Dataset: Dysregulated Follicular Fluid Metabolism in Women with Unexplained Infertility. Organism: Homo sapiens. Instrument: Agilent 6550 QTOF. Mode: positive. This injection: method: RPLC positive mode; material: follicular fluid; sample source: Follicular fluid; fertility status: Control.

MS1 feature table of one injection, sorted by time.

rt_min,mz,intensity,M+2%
12.72,871.618,1.8e3,-
12.72,837.162,1.6e3,-
12.72,570.566,1.4e3,-
12.72,265.187,1.2e3,-
12.81,898.713,2.4e3,-
12.81,905.579,2.2e3,69
12.81,868.597,1.9e3,-
12.81,317.240,1.7e3,-
12.81,870.618,1.3e3,-
12.87,858.717,5.9e3,-
12.87,637.297,4.8e3,-
12.87,882.614,2.5e3,-
12.87,360.312,2.5e3,-
12.87,889.609,2.3e3,-
12.87,330.332,2.0e3,-
12.87,884.731,2.0e3,-
12.87,576.324,1.7e3,-
12.87,724.521,1.7e3,-
12.87,903.568,1.7e3,-
12.87,846.685,1.4e3,-
12.91,805.603,1.5e3,-
12.98,895.627,8.8e3,47
12.98,893.612,6.2e3,-
12.98,684.361,4.0e3,-
12.98,429.367,3.4e3,-
12.98,867.596,3.0e3,-
12.98,367.070,2.7e3,-
12.98,752.549,2.3e3,-
12.98,288.285,2.3e3,-
12.98,820.720,2.1e3,-
12.98,891.602,2.1e3,-
12.98,716.624,1.9e3,-
13.03,647.450,3.7e3,-
13.03,881.613,3.6e3,-
13.03,845.722,2.6e3,-
13.03,955.592,1.9e3,-
13.03,286.140,1.9e3,-
13.03,368.419,1.7e3,-
13.03,108.055,1.4e3,-
13.03,110.058,1.4e3,-
13.07,821.612,5.7e3,-
13.07,953.579,2.7e3,-
13.14,432.232,6.9e3,-
13.14,569.563,6.8e3,-
13.14,368.082,6.2e3,-
13.14,484.466,6.2e3,-
13.14,531.398,2.4e3,-
13.14,951.569,2.1e3,-
13.14,326.218,2.0e3,-
13.19,200.034,1.5e4,-
13.19,542.534,3.5e3,-
13.19,430.374,3.1e3,-
13.19,614.563,2.3e3,-
13.19,456.434,2.2e3,-
13.19,860.603,2.1e3,-
13.19,748.520,1.7e3,-
13.19,639.566,1.6e3,-
13.19,426.351,1.6e3,-
13.19,957.617,1.4e3,-
13.24,446.248,2.1e3,-
13.24,954.585,1.7e3,-
13.31,138.053,7.1e3,-
13.31,302.301,3.9e3,-
13.31,640.577,3.3e3,-
13.31,401.075,2.7e3,-
13.31,664.578,2.3e3,-
13.31,304.295,2.2e3,-
13.31,643.597,1.7e3,-
13.37,696.370,3.6e3,-
13.37,817.582,2.4e3,-
13.37,560.463,2.0e3,-
13.37,105.068,2.0e3,-
13.42,366.067,1.3e4,-
13.42,415.206,1.1e4,-
13.42,670.625,2.0e3,-
13.42,504.337,1.8e3,-
13.42,662.562,1.7e3,-
13.42,587.540,1.7e3,-
13.42,485.495,1.7e3,-
13.42,135.045,1.5e3,-
13.48,400.072,1.1e4,-
13.48,119.084,5.2e3,-
13.48,474.279,3.8e3,-
13.48,750.534,2.4e3,-
13.48,152.067,2.3e3,-
13.48,110.058,2.0e3,-
13.48,431.378,1.8e3,-
13.48,354.067,1.7e3,-
13.48,628.491,1.5e3,-
13.54,461.266,1.5e4,-
13.54,638.563,3.1e3,-
13.54,622.610,2.6e3,-
13.54,648.453,2.0e3,-
13.54,692.624,1.7e3,-
13.60,328.227,3.1e3,-
13.60,764.536,2.1e3,-
13.66,282.275,8.4e3,-
13.66,385.080,6.5e3,-
13.66,642.592,3.7e3,-
13.66,462.291,2.1e3,-
13.66,719.569,1.6e3,-
13.71,706.428,1.5e3,-
13.77,338.220,1.9e3,-
13.77,859.589,1.8e3,-
13.77,776.577,1.8e3,-
13.77,568.457,1.8e3,-
13.77,314.228,1.4e3,-
13.84,300.138,2.4e3,-
13.84,313.187,2.0e3,-
13.89,709.506,9.9e3,-
13.89,316.207,2.1e3,-
13.89,392.368,1.5e3,-
13.89,953.564,1.4e3,-
13.95,764.546,2.2e3,-
13.95,386.076,2.1e3,-
13.95,600.461,1.7e3,-
13.95,112.045,1.6e3,-
13.95,763.389,1.5e3,-
13.95,887.510,1.5e3,-
14.02,246.239,3.0e3,-
14.02,372.250,2.3e3,-
14.02,256.259,1.7e3,-
14.02,159.155,1.7e3,-
14.08,510.429,3.0e3,-
14.08,753.573,2.4e3,-
14.08,111.079,1.6e3,-
14.08,595.593,1.4e3,-
14.08,124.076,1.4e3,-
14.13,298.198,5.4e3,-
14.13,710.509,2.8e3,-
14.20,890.529,3.4e3,-
14.20,462.276,2.4e3,-
14.25,584.466,2.3e3,-
14.25,105.068,1.5e3,-
14.30,790.565,7.1e3,-
14.30,554.454,2.1e3,-
14.30,888.512,2.1e3,-
14.37,826.646,2.3e3,-
14.37,340.235,2.2e3,-
14.37,598.481,1.6e3,-
14.37,656.573,1.4e3,-
14.37,893.538,1.3e3,-
14.37,822.744,1.3e3,-
14.43,182.187,1.7e3,-
14.43,508.368,1.4e3,-
14.43,684.605,1.4e3,-
14.50,648.387,2.8e3,-
14.50,237.145,1.6e3,-
14.50,559.287,1.6e3,-
14.57,422.378,3.6e3,-
14.57,791.567,3.6e3,-
14.57,796.518,2.0e3,-
14.57,179.140,1.9e3,-
14.62,862.502,4.3e3,-
14.62,902.508,2.1e3,-
14.62,865.516,2.1e3,-
14.62,932.609,1.9e3,-
14.62,462.291,1.8e3,-
14.62,236.143,1.6e3,-
14.62,716.542,1.3e3,-
14.68,312.231,3.2e3,-
14.68,512.409,2.9e3,-
14.68,755.532,1.7e3,-
14.68,922.472,1.6e3,-
14.68,137.094,1.5e3,-
14.68,692.412,1.4e3,-
14.76,331.213,1.3e4,-
14.76,830.557,9.5e3,-
14.76,829.545,5.3e3,-
14.76,540.437,3.3e3,-
14.76,896.460,2.2e3,-
14.76,841.512,2.2e3,-
14.76,854.559,1.9e3,-
14.76,931.512,1.9e3,-
14.76,628.491,1.7e3,-
14.76,952.517,1.5e3,-
14.76,950.495,1.5e3,-
14.76,721.582,1.4e3,-
14.81,818.595,8.0e3,-
14.81,567.566,6.0e3,-
14.81,856.572,5.8e3,-
14.81,328.207,2.5e3,-
14.81,336.320,1.7e3,-
14.87,614.475,2.3e3,-
14.87,357.240,1.6e3,-
14.87,569.336,1.6e3,-
14.87,885.531,1.5e3,-
14.94,793.583,8.2e3,-
14.94,886.506,2.6e3,-
14.94,299.204,2.1e3,-
14.94,103.129,1.9e3,-
14.94,910.529,1.9e3,-
14.94,861.606,1.3e3,-
15.00,235.129,5.1e3,-
15.00,864.511,4.2e3,-
15.00,123.079,3.5e3,-
15.00,290.265,2.1e3,-
15.00,265.186,1.6e3,-
15.07,828.542,1.1e4,-
15.07,436.393,2.5e3,-
15.07,376.228,2.2e3,-
15.07,193.155,1.4e3,-
15.14,773.582,1.0e4,-
15.14,815.624,9.9e3,-
15.14,798.604,7.8e3,-
15.14,526.424,3.4e3,-
15.14,576.273,2.3e3,-
15.14,842.517,2.1e3,-
15.14,929.519,1.6e3,-
15.14,823.460,1.5e3,-
15.20,819.599,4.2e3,-
15.20,799.595,3.7e3,-
15.20,858.586,3.0e3,-
15.20,378.352,2.4e3,-
15.20,892.536,2.3e3,-
15.20,776.587,2.1e3,-
15.20,951.512,1.4e3,-
15.20,314.226,1.4e3,-
15.20,989.467,1.2e3,-
15.20,278.192,1.2e3,-
15.26,546.391,3.4e3,-
15.26,857.575,2.9e3,-
15.26,925.501,2.4e3,-
15.26,901.501,2.3e3,-
15.26,891.532,2.1e3,-
15.32,297.212,8.6e3,-
15.32,866.528,5.6e3,56
15.32,831.561,4.5e3,-
15.32,480.419,2.3e3,-
15.32,824.546,1.6e3,-
15.32,844.613,1.1e3,-
15.38,311.228,1.5e4,-
15.38,800.606,4.5e3,-
15.38,281.291,4.5e3,-
15.38,923.486,2.0e3,-
15.38,878.510,1.5e3,-
15.38,860.514,1.4e3,-
15.44,612.623,4.2e3,-
15.44,634.372,2.2e3,-
15.44,493.313,2.0e3,-
15.44,920.466,1.7e3,-
15.44,598.481,1.4e3,-
15.51,466.403,3.9e3,-
15.51,530.341,2.0e3,-
15.51,948.491,1.9e3,-
15.51,884.510,1.3e3,-
15.51,724.524,1.2e3,-
15.57,839.504,3.5e3,-
15.57,928.525,2.5e3,-
15.57,734.402,2.5e3,-
15.57,927.517,2.3e3,-
15.63,924.491,3.3e3,-
15.63,900.493,3.2e3,-
15.63,899.483,2.5e3,-
15.70,926.503,2.4e3,-
15.70,778.531,2.4e3,-
15.70,658.503,1.7e3,-
15.77,774.590,9.1e3,-
15.77,838.500,7.0e3,-
15.77,584.592,4.3e3,-
15.77,736.566,3.1e3,-
15.77,309.321,2.2e3,-
15.77,898.464,2.2e3,-
15.77,842.518,2.0e3,-
15.77,707.531,1.7e3,-
15.77,430.394,1.6e3,-
15.77,869.536,1.5e3,-
15.77,279.202,1.3e3,-
15.83,127.098,7.2e3,-
15.83,840.508,4.8e3,-
15.83,139.986,4.4e3,-
15.83,179.140,1.6e3,-
15.83,828.596,1.5e3,-
15.83,142.946,1.5e3,-
15.83,670.430,1.3e3,-
15.83,716.541,1.2e3,-
15.90,297.192,8.6e3,-
15.90,420.253,5.1e3,-
15.90,754.531,3.3e3,-
15.90,570.450,2.9e3,-
15.90,748.582,2.7e3,-
15.90,305.153,2.0e3,-
15.90,141.981,1.9e3,-
15.90,308.203,1.8e3,-
15.90,719.570,1.7e3,-
15.96,327.202,6.0e3,-
15.96,332.214,4.0e3,-
15.96,328.225,4.0e3,-
15.96,652.662,2.0e3,-
15.96,202.177,2.0e3,-
15.96,274.212,1.9e3,-
15.96,706.427,1.6e3,-
15.96,721.580,1.4e3,-
15.96,568.464,1.3e3,-
16.03,638.647,9.4e3,-
16.03,164.927,6.4e3,-
16.03,368.419,1.5e3,-
16.03,684.605,1.5e3,-
16.03,805.604,1.3e3,-
16.03,673.521,1.3e3,-
16.11,492.310,7.1e3,-
16.11,284.202,3.8e3,-
16.11,210.131,2.3e3,-
16.11,532.378,1.6e3,-
16.15,429.399,4.9e3,-
16.15,607.256,4.3e3,-
16.15,583.247,4.3e3,-
16.15,129.095,2.8e3,-
16.15,722.514,2.6e3,-
16.15,352.229,2.1e3,-
16.15,174.125,2.1e3,-
16.15,723.525,2.0e3,-
16.15,656.574,1.7e3,-
16.15,895.620,1.4e3,-
16.15,462.292,1.4e3,-
16.22,596.597,1.2e4,-
16.22,822.455,3.0e3,-
16.22,468.384,2.0e3,-
16.22,826.659,1.7e3,-
16.22,614.562,1.5e3,-
16.22,301.137,1.4e3,-
16.30,434.269,1.2e4,-
16.30,624.630,8.9e3,-
16.30,639.650,4.4e3,-
16.30,478.295,3.2e3,-
16.30,509.497,2.9e3,-
16.30,151.109,2.1e3,-
16.30,240.177,2.1e3,-
16.30,397.179,1.7e3,-
16.30,554.553,1.3e3,-
16.35,593.590,1.2e4,-
16.35,108.079,1.1e4,-
16.35,249.181,5.9e3,-
16.35,199.974,2.8e3,-
16.35,556.435,2.3e3,-
16.35,443.329,2.3e3,-
16.35,646.351,1.7e3,-
16.35,186.063,1.7e3,-
16.35,704.322,1.6e3,-
16.35,258.015,1.5e3,-
16.35,152.054,1.4e3,-
16.35,692.413,1.2e3,-
16.43,149.094,2.3e3,-
16.43,559.509,1.9e3,-
16.43,438.371,1.9e3,-
16.43,392.368,1.8e3,-
16.43,329.153,1.7e3,-
16.43,429.311,1.7e3,-
16.48,663.445,5.9e3,-
16.48,116.105,5.7e3,-
16.48,558.284,4.2e3,-
16.48,127.022,3.8e3,-
16.48,261.127,3.5e3,-
16.48,239.145,3.3e3,-
16.48,242.125,3.0e3,-
16.48,482.398,2.9e3,-
16.48,195.120,2.6e3,-
16.48,283.278,2.1e3,-
16.48,177.030,2.0e3,-
16.48,176.032,2.0e3,-
16.48,137.094,1.9e3,-
16.48,283.172,1.8e3,-
16.48,257.186,1.7e3,-
16.48,858.491,1.4e3,-
16.58,310.306,6.2e3,-
16.58,485.352,5.2e3,-
16.58,384.342,3.9e3,-
16.58,128.105,3.7e3,-
16.58,179.068,3.4e3,-
16.58,544.450,3.3e3,-
16.58,452.388,3.2e3,-
16.58,435.272,3.0e3,-
16.58,690.306,2.6e3,-
16.58,217.102,2.6e3,-
16.58,832.484,2.6e3,-
16.58,165.088,2.3e3,-
16.58,516.419,2.3e3,-
16.58,105.068,2.1e3,-
16.58,344.203,2.0e3,-
16.58,860.512,2.0e3,-
16.58,253.011,1.9e3,-
16.58,233.150,1.6e3,-
16.58,590.420,1.5e3,-
16.58,890.446,1.5e3,-
16.58,850.464,1.5e3,-
16.58,918.474,1.4e3,-
16.63,383.394,1.3e4,-
16.63,436.336,1.3e4,-
16.63,299.135,1.3e4,-
16.63,356.238,9.5e3,-
16.63,419.310,8.1e3,-
16.63,251.124,7.1e3,-
16.63,391.279,7.0e3,-
16.63,114.089,5.6e3,-
16.63,209.114,4.4e3,-
16.63,358.326,3.8e3,-
16.63,194.970,3.7e3,-
16.63,324.212,3.5e3,-
16.63,256.259,3.3e3,-
16.63,279.155,3.2e3,-
